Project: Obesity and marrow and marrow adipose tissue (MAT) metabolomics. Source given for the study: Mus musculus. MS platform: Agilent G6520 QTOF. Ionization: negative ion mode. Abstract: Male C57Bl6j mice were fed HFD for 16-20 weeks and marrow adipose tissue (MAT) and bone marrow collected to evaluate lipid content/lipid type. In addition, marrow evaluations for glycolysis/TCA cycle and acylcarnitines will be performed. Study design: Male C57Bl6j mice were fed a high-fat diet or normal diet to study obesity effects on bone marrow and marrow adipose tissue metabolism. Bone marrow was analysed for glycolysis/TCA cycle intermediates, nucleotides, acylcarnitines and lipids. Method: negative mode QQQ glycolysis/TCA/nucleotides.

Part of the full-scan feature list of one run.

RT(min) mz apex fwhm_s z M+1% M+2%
21.15 578.817 2.8e2 7 - - -
21.17 257.924 5.9e2 11 - - -
21.17 362.047 5.7e2 7 - - -
21.17 313.908 5.3e2 29 - - -
21.17 419.218 4.6e2 21 - - -
21.17 372.863 3.2e2 8 - - -
21.18 515.285 7.4e2 19 - - -
21.18 136.935 5.7e2 34 - - -
21.18 155.946 5.4e2 9 - - -
21.18 580.043 3.9e2 11 - - -
21.20 504.295 7.6e2 7 - - -
21.20 338.893 5.7e2 11 - - -
21.20 513.298 5.2e2 16 - - -
21.20 270.899 4.7e2 12 - - -
21.20 532.321 4.3e2 9 - - -
21.20 531.309 4.1e2 12 - - -
21.20 663.340 3.3e2 8 - - -
21.22 256.233 8.0e2 5 - - -
21.22 418.231 6.1e2 9 - - -
21.22 398.864 5.6e2 46 - - -
21.22 477.266 4.8e2 29 - - -
21.22 475.274 3.7e2 8 - - -
21.22 332.142 3.6e2 9 - - -
21.23 380.902 4.1e2 19 - - -
21.25 259.925 4.1e2 7 - - -
21.25 485.268 3.6e2 9 - - -
21.28 395.867 4.2e2 12 - - -
21.30 402.904 6.0e2 5 - - -
21.32 335.955 1.0e3 8 - - -
21.32 436.879 1.0e3 5 - - -
21.32 268.919 9.4e2 7 - - -
21.32 281.251 6.1e2 8 - - -
21.32 228.943 3.8e2 7 - - -
21.32 224.932 3.6e2 5 - - -
21.33 257.928 6.7e2 7 - - -
21.33 229.010 5.4e2 10 - - -
21.33 316.949 5.0e2 6 - - -
21.35 356.940 1.0e3 5 - - -
21.35 426.903 7.0e2 8 - - -
21.37 375.052 5.6e2 8 - - -
21.37 346.875 4.2e2 11 - - -
21.38 330.920 7.2e2 9 - - -
21.38 138.921 5.6e2 6 - - -
21.38 362.050 4.8e2 17 - - -
21.38 499.277 4.2e2 15 - - -
21.38 117.019 3.9e2 7 - - -
21.38 390.252 3.3e2 5 - - -
21.40 361.036 1.0e3 14 - - -
21.40 284.267 8.0e2 5 - - -
21.40 209.937 3.1e2 7 - - -
21.41 337.901 9.0e2 31 - - -
21.41 538.849 4.1e2 16 - - -
21.41 155.947 3.9e2 17 - - -
21.43 556.862 7.9e2 9 - - -
21.43 515.277 7.5e2 17 - - -
21.43 615.987 6.1e2 7 - - -
21.43 473.273 5.3e2 7 - - -
21.43 502.272 4.1e2 23 - - -
21.45 506.300 3.4e2 8 - - -
21.46 325.017 7.8e2 8 - - -
21.46 532.317 4.1e2 24 - - -
21.46 176.044 3.6e2 19 - - -
21.48 197.037 5.9e2 10 - - -
21.48 450.946 4.9e2 14 - - -
21.50 371.974 5.1e2 14 - - -
21.51 530.000 9.2e2 9 - - -
21.51 877.009 8.0e2 8 - - -
21.51 249.977 6.1e2 16 - - -
21.51 450.954 5.8e2 9 - - -
21.53 511.988 1.1e3 11 - - -
21.53 427.209 1.1e3 9 - - -
21.53 607.970 9.3e2 9 - - -
21.53 467.979 7.4e2 7 - - -
21.53 452.012 5.8e2 6 - - -
21.53 897.016 4.6e2 9 - - -
21.53 898.985 3.4e2 6 - - -
21.53 891.005 3.0e2 5 - - -
21.55 659.956 1.0e3 8 - - -
21.55 641.943 9.4e2 6 - - -
21.55 504.301 6.1e2 18 - - -
21.55 134.046 5.3e2 11 - - -
21.56 641.951 6.7e2 9 - - -
21.56 505.282 5.8e2 36 - - -
21.56 382.901 5.1e2 6 - - -
21.56 603.962 4.6e2 11 - - -
21.56 486.253 4.0e2 16 - - -
21.56 449.295 3.5e2 10 - - -
21.56 507.962 3.3e2 5 - - -
21.58 284.269 8.6e2 12 - - -
21.58 517.290 5.0e2 7 - - -
21.58 279.233 4.8e2 30 - - -
21.58 372.869 4.4e2 6 - - -
21.60 395.866 5.1e2 12 - - -
21.60 430.840 4.4e2 16 - - -
21.61 397.865 7.9e2 55 - - -
21.61 294.995 4.0e2 16 - - -
21.61 408.284 3.4e2 4 - - -
21.63 742.069 7.5e2 6 - - -
21.63 249.974 6.7e2 5 - - -
21.63 513.291 4.9e2 14 - - -
21.63 579.333 4.3e2 7 - - -
21.65 281.252 6.3e2 8 - - -
21.65 517.281 4.6e2 29 - - -
21.66 59.014 9.3e2 4 - - -
21.66 325.018 6.6e2 15 - - -
21.66 338.895 6.4e2 6 - - -
21.66 529.294 6.1e2 22 - - -
21.68 293.892 8.6e2 33 - - -
21.68 194.906 5.3e2 17 - - -
21.68 472.246 4.1e2 12 - - -
21.68 580.050 2.9e2 13 - - -
21.70 462.271 1.0e3 35 - - -
21.70 346.877 8.1e2 15 - - -
21.70 268.905 7.3e2 8 - - -
21.70 197.808 6.8e2 16 - - -
21.70 418.228 4.7e2 10 - - -
21.70 199.805 4.4e2 7 - - -
21.70 531.314 4.3e2 9 - - -
21.70 327.016 3.9e2 8 - - -
21.70 500.841 3.5e2 12 - - -
21.70 459.032 3.5e2 5 - - -
21.70 475.846 3.1e2 13 - - -
21.71 268.900 9.5e2 17 - - -
21.71 504.295 7.9e2 19 - - -
21.71 473.269 7.2e2 17 - - -
21.71 372.864 7.2e2 23 - - -
21.71 164.835 5.1e2 12 - - -
21.73 325.022 7.2e2 14 - - -
21.73 440.875 6.8e2 19 - - -
21.73 395.871 6.5e2 19 - - -
21.73 195.812 5.2e2 16 - - -
21.73 249.114 4.7e2 17 - - -
21.73 284.265 4.1e2 12 - - -
21.73 367.887 3.4e2 11 - - -
21.75 530.319 8.0e2 22 - - -
21.75 244.954 5.8e2 7 - - -
21.75 209.934 5.7e2 23 - - -
21.75 313.907 5.3e2 24 - - -
21.76 335.902 9.3e2 72 - - -
21.76 765.036 7.5e2 9 - - -
21.76 442.867 6.6e2 40 - - -
21.76 259.922 6.5e2 24 - - -
21.76 330.919 6.5e2 64 - - -
21.76 505.293 5.8e2 12 - - -
21.78 719.128 8.0e2 11 - - -
21.78 289.910 7.1e2 16 - - -
21.78 111.007 7.0e2 18 - - -
21.78 442.872 5.6e2 11 - - -
21.78 260.920 4.4e2 31 - - -
21.80 501.266 7.6e2 43 - - -
21.80 155.946 4.3e2 17 - - -
21.81 311.906 8.5e2 13 - - -
21.81 485.261 3.1e2 10 - - -
21.83 257.926 6.1e2 18 - - -
21.83 290.907 5.9e2 14 - - -
21.85 464.268 5.5e2 30 - - -
21.85 332.915 3.7e2 7 - - -
21.85 446.233 3.7e2 11 - - -
21.86 478.887 5.4e2 13 - - -
21.88 335.906 7.9e2 6 - - -
21.88 403.000 6.4e2 10 - - -
21.88 535.815 5.2e2 18 - - -
21.88 119.032 5.1e2 7 - - -
21.88 418.235 4.3e2 4 - - -
21.88 173.076 3.5e2 11 - - -
21.90 284.269 8.3e2 22 - - -
21.90 513.296 7.9e2 24 - - -
21.90 257.922 6.2e2 5 - - -
21.90 229.011 6.1e2 30 - - -
21.90 477.267 5.1e2 21 - - -
21.90 272.885 4.8e2 5 - - -
21.90 176.045 3.4e2 16 - - -
21.91 352.859 1.1e3 41 - - -
21.91 376.947 9.5e2 6 - - -
21.91 275.017 8.8e2 29 - - -
21.91 425.059 8.0e2 13 - - -
21.91 279.233 5.3e2 13 - - -
21.91 499.282 4.9e2 16 - - -
21.91 371.979 4.0e2 10 - - -
21.93 559.068 1.1e3 11 - - -
21.93 424.953 9.5e2 9 - - -
21.93 440.913 9.0e2 5 - - -
21.93 488.285 8.8e2 29 - - -
21.93 96.970 7.0e2 8 - - -
21.93 418.928 6.5e2 7 - - -
21.93 366.989 5.7e2 9 - - -
21.93 241.013 5.2e2 4 - - -
21.93 372.870 5.1e2 17 - - -
21.93 430.837 4.9e2 22 - - -
21.93 491.269 4.0e2 10 - - -
21.93 434.291 3.6e2 8 - - -
21.95 281.249 9.1e2 19 - - -
21.95 702.931 5.8e2 6 - - -
21.95 852.119 3.3e2 5 - - -
21.96 244.952 5.0e2 9 - - -
21.96 168.990 4.3e2 31 - - -
21.98 249.976 7.2e2 27 - - -
21.98 309.101 5.9e2 38 - - -
21.98 594.776 4.0e2 8 - - -
22.03 404.236 6.3e2 6 - - -
